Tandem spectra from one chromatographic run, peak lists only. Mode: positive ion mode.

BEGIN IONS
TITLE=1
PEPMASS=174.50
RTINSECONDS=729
149.0218 100
135.0443 73
73.0642 66
162.1102 54
120.0781 52
135.1031 45
91.0529 45
131.0868 43
69.0682 43
163.0390 42
END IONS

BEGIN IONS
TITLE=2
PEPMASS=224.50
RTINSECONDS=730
208.1688 100
180.1748 72
185.1180 42
149.0226 36
209.1594 36
205.1590 35
163.1479 31
125.0955 25
181.1606 24
198.1847 22
END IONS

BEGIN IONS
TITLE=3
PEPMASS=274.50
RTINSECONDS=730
149.0225 100
266.1703 24
150.0261 10
205.0840 9
123.0429 5
213.1411 5
226.1779 4
57.0684 4
270.2792 4
121.0274 3
END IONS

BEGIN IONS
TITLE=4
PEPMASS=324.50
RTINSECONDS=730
315.1371 100
283.1099 93
255.1142 89
314.2372 72
241.1008 38
227.1191 28
316.1402 27
85.0285 22
284.1176 21
287.1407 18
END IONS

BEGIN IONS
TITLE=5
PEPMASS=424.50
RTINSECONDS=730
414.3051 100
339.2686 28
415.3046 23
409.2020 18
407.1664 16
411.1958 16
149.0244 14
401.1163 12
412.2873 11
422.2251 9
END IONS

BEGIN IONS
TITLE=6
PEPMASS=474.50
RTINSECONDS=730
301.0389 100
202.9998 99
445.1234 90
429.0929 61
341.0164 55
271.0262 48
457.1818 48
446.1211 40
221.0829 35
439.0724 32
END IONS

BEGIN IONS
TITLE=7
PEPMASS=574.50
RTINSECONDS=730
357.2815 100
553.2355 58
329.2497 37
358.2852 29
389.2703 26
355.2651 17
373.2744 17
554.2487 16
551.2643 15
558.3261 15
END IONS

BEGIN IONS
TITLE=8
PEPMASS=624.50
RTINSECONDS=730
414.3011 100
432.3142 75
450.3237 45
415.3023 34
610.1849 31
607.2935 30
433.3149 29
355.2643 25
355.0702 22
373.2700 20
END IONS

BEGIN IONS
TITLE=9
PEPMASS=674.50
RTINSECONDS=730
664.3102 100
665.3121 47
666.3129 21
651.3118 20
488.2733 17
667.3206 15
653.3269 13
663.3016 11
660.4140 8
668.3460 8
END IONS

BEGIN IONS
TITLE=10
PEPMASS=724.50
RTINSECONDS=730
704.4432 100
702.2663 53
710.1729 41
705.4432 37
721.3583 27
704.2858 23
669.3953 20
706.4330 19
709.2958 19
703.2073 19
END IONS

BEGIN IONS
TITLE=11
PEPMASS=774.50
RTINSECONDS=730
731.6995 100
765.3660 32
758.2349 26
761.4160 21
759.2173 21
732.6943 20
760.4157 20
633.7791 18
751.3446 18
770.4061 18
END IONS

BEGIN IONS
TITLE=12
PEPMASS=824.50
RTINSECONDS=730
777.6906 100
809.3962 53
731.6899 41
810.3845 34
778.7160 25
810.4468 24
813.4042 24
798.4405 23
806.4597 21
812.3623 20
END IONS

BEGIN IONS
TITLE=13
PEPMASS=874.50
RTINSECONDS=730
853.4256 100
859.3431 55
854.4526 47
850.4710 43
850.5837 42
860.1479 39
862.7208 39
856.4514 39
856.3536 39
853.3677 38
END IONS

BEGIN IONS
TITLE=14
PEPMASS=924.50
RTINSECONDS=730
911.1693 100
915.4267 88
922.5890 79
907.4569 79
902.4022 76
921.9958 75
916.5073 75
917.3406 72
906.2800 72
919.5294 72
END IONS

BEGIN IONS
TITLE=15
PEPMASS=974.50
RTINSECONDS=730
962.5198 100
971.8152 99
971.5353 99
972.3802 82
965.9670 82
965.5241 80
965.8253 75
960.4976 75
971.9594 71
971.2516 66
END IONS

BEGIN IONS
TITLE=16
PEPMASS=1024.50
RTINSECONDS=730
1001.5197 100
1013.4911 95
1008.5906 86
1017.8733 76
1021.0449 70
1019.1075 66
1003.5125 65
1016.5225 62
1020.1476 60
1021.4219 60
END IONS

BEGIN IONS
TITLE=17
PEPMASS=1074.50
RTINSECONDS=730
1056.2740 100
1061.5255 82
1057.7633 65
1058.5009 63
1054.7544 62
274.0925 61
1057.5439 53
1052.5348 48
1051.8917 48
204.0880 46
END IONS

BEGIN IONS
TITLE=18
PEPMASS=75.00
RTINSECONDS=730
59.0478 100
69.0435 24
73.0653 18
70.0633 14
60.0799 13
56.0507 11
53.0010 10
53.0379 10
72.0787 9
60.0490 8
END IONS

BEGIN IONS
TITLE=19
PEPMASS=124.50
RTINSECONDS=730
118.0847 100
58.0638 55
59.0465 38
73.0639 32
72.0800 25
91.0540 24
65.0378 23
77.0360 22
122.0937 19
121.0249 18
END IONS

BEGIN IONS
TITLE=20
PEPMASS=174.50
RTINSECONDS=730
149.0209 100
135.0445 47
163.1319 33
81.0703 32
114.9589 32
161.0935 30
162.1122 29
105.0685 29
123.1140 27
133.0642 26
END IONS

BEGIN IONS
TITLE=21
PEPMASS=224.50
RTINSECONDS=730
208.1705 100
180.1750 70
205.1598 55
185.1165 44
149.0231 34
163.1484 34
209.1626 30
198.1838 29
125.0955 25
220.1826 23
END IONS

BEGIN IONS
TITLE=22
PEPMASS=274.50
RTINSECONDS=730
149.0246 100
266.1748 16
150.0278 12
205.0886 8
121.0290 4
END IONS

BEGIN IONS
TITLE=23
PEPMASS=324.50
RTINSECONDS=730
315.1352 100
283.1083 86
255.1130 81
314.2357 52
241.0974 40
227.1190 34
316.1342 22
203.0020 21
256.1143 19
85.0290 19
END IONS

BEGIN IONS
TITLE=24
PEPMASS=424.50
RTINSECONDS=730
414.3009 100
185.1152 32
415.3003 29
339.2635 19
412.2841 18
413.2860 14
409.1628 13
415.2029 12
401.2376 12
411.2029 12
END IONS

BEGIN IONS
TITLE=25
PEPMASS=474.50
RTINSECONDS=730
301.0364 100
203.0028 94
341.0186 74
271.0262 53
445.1190 52
429.0948 46
457.1836 42
446.1163 32
221.0837 29
439.0736 26
END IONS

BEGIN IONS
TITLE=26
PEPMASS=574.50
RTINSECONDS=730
357.2816 100
553.2380 33
358.2828 30
389.2675 23
329.2491 19
373.2792 14
355.2672 12
554.2536 10
375.2896 10
371.2568 9
END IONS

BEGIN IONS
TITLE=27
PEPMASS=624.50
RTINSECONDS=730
414.3033 100
432.3140 95
450.3263 73
608.3315 41
607.2909 41
610.1850 34
415.3077 34
433.3191 28
590.3293 26
451.3260 26
END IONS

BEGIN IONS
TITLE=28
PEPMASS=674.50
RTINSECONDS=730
664.3113 100
665.3161 48
666.3160 22
667.3193 22
488.2777 17
651.3270 10
660.4166 9
489.2852 8
653.3341 8
661.2493 8
END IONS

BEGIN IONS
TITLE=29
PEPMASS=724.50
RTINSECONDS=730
704.4489 100
702.2703 61
703.2686 34
704.2651 32
710.3721 30
701.3524 28
705.3217 27
717.3182 26
229.1467 25
705.4428 24
END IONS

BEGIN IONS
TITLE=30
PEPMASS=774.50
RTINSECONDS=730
731.6956 100
758.2307 34
755.3708 26
751.4119 23
759.2379 23
751.3015 21
769.3904 21
760.4026 21
765.3934 19
766.1432 17
END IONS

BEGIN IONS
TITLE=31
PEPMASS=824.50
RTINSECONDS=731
809.4007 100
731.6804 98
777.7098 88
821.3589 50
810.4090 45
816.4187 43
808.4432 43
778.7050 41
807.4354 31
822.4545 29
END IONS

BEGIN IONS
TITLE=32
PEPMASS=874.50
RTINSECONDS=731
853.4199 100
855.3439 48
869.3909 41
860.4661 38
855.2146 36
855.4559 34
867.4002 32
863.3258 32
861.1230 32
866.5168 27
END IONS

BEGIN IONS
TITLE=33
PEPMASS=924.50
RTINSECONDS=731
902.6438 100
918.4691 96
911.4881 93
913.2023 84
920.0923 79
901.0857 76
922.0068 73
912.5381 73
916.4763 68
903.4281 67
END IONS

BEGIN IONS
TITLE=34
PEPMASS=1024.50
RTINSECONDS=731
1012.4487 100
1013.1220 88
1022.4016 82
1020.4860 82
1013.5709 81
1006.5379 81
1022.6240 75
1020.5379 75
1010.5471 74
1000.5676 73
END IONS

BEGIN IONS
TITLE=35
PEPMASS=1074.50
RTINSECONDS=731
1054.5459 100
1063.5419 92
1051.5039 76
1057.0634 72
1052.6089 72
1066.7493 70
1069.4441 66
657.2307 65
274.0947 64
1071.8514 64
END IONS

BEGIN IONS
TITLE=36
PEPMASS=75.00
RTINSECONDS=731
59.0481 100
69.0434 41
52.9996 28
61.0331 21
70.0640 15
65.0378 11
60.0484 10
72.0792 9
57.0687 8
56.0504 6
END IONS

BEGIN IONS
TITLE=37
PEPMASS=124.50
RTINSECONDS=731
118.0857 100
58.0642 74
59.0488 41
73.0649 32
65.0375 26
121.0309 24
72.0801 20
59.0715 19
117.0767 17
108.0789 16
END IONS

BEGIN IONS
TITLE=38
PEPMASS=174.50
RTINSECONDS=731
149.0281 100
170.0986 92
162.1153 88
135.0470 86
84.9616 74
158.0977 72
163.0393 71
59.0487 68
73.0660 57
107.0831 56
END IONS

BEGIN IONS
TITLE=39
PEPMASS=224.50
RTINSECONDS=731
208.1711 100
180.1776 62
205.1596 41
149.0249 36
185.1212 34
163.1497 34
209.1639 30
181.1627 21
125.0980 18
95.0853 18
END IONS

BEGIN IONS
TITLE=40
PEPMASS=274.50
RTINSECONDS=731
149.0232 100
266.1722 16
150.0263 12
123.0450 6
267.1778 5
205.0874 5
57.0709 4
121.0265 4
263.0974 3
END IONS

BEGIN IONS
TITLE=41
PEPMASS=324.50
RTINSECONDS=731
315.1326 100
314.2340 85
283.1072 70
255.1131 67
227.1196 29
241.0948 25
311.1311 22
287.1534 20
203.0022 18
316.1352 17
END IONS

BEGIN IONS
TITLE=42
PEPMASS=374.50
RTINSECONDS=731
355.0698 100
355.2552 98
149.0223 92
369.2028 85
357.2783 83
367.1853 66
266.9981 57
337.1153 56
356.0750 47
369.1546 40
END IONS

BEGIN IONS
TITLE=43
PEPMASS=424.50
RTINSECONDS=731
414.3006 100
415.3039 25
412.2836 20
339.2686 19
403.1886 13
411.1987 13
409.1981 11
321.2523 10
415.2340 10
407.1710 10
END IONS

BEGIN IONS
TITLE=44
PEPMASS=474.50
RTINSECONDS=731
301.0399 100
203.0026 81
341.0189 67
445.1240 54
271.0292 38
429.0861 38
446.1215 34
457.1897 33
439.0714 32
221.0845 24
END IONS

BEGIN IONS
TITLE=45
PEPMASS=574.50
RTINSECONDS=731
357.2805 100
358.2825 36
553.2422 25
389.2688 14
551.2790 14
554.2505 13
558.2887 13
375.2883 11
329.2453 10
563.2825 10
END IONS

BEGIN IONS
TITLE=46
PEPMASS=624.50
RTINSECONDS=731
414.3032 100
432.3125 97
450.3236 71
415.3064 37
608.3304 35
607.2907 34
433.3174 32
610.1832 22
451.3282 21
609.3234 20
END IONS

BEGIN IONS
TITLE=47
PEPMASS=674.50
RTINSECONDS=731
664.3096 100
665.3149 43
666.3063 18
488.2781 14
667.3192 14
651.3251 11
660.4126 8
489.2839 6
653.3055 6
429.0893 5
END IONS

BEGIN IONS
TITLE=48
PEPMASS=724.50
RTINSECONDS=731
704.4383 100
702.2629 80
703.2653 45
706.2767 37
704.2615 37
715.3195 34
710.1667 33
713.3561 32
721.2128 30
705.4428 30
END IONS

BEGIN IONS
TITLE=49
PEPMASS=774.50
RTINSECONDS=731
731.6898 100
765.3676 48
756.3427 32
758.3994 25
732.6995 23
758.2298 22
769.3992 21
760.2068 20
759.3119 19
753.3859 19
END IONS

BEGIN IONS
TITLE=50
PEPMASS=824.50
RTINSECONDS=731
809.3876 100
777.6929 90
803.3596 58
815.4501 54
822.5101 48
814.1617 45
811.4063 43
801.3296 43
812.9777 41
806.4467 41
END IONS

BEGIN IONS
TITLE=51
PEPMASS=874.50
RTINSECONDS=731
853.4150 100
854.4285 91
855.4668 57
860.2149 55
864.3861 54
860.4653 49
863.4306 44
855.8712 42
859.5121 42
855.3525 42
END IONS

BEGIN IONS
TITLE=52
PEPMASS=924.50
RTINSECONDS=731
913.4513 100
912.4510 93
903.4471 88
916.4235 82
905.3850 80
919.4380 76
896.3389 70
910.5298 67
909.3053 64
922.5453 62
END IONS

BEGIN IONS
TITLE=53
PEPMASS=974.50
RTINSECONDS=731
971.5264 100
965.5287 80
965.8093 73
971.3872 69
971.6837 63
965.9647 52
968.6450 50
971.8100 49
949.9349 49
959.9606 46
END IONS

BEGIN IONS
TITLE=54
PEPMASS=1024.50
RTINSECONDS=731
1002.6385 100
1009.9622 95
999.3063 90
1012.3957 86
1001.5284 84
1014.6252 79
1003.6025 79
1006.5320 76
1010.5231 74
1003.0359 69
END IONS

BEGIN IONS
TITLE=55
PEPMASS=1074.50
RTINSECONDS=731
1052.5864 100
1054.9154 95
274.0923 93
1055.5211 90
1057.1091 87
1057.7960 82
1067.3374 77
1061.4128 77
1068.0073 77
1055.2371 72
END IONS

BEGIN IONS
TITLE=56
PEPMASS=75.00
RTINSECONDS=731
59.0496 100
69.0459 23
61.0278 16
53.0006 13
53.0381 11
55.0563 9
58.0649 8
51.0219 7
73.0652 6
60.0813 5
END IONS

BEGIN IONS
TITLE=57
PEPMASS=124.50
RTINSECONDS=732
118.0860 100
58.0651 53
59.0481 48
122.0960 27
73.0644 24
65.0378 21
107.0722 17
72.0801 16
121.0275 16
59.0722 14
END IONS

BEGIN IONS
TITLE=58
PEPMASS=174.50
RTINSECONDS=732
149.0259 100
135.0442 59
171.1504 46
91.0542 44
159.0726 42
55.0549 36
129.0707 36
162.1128 32
151.1122 31
133.0968 30
END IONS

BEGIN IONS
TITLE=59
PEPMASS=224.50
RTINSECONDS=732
208.1715 100
180.1758 50
149.0252 40
185.1154 38
205.1576 29
209.1671 28
163.1494 23
55.0541 19
125.0970 19
181.1612 19
END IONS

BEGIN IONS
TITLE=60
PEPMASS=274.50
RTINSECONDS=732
149.0238 100
150.0267 13
266.1717 9
205.0858 7
57.0703 4
121.0275 3
END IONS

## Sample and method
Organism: Homo sapiens
Instrument: TripleTOF 5600+
Material: serum
Clinical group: NASH with hepatocellular carcinoma
Method: SWATH positive mode
Title: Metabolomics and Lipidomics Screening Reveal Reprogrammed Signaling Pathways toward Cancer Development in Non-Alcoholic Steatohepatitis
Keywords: NASH, HCC, Cancer, Metabolomics
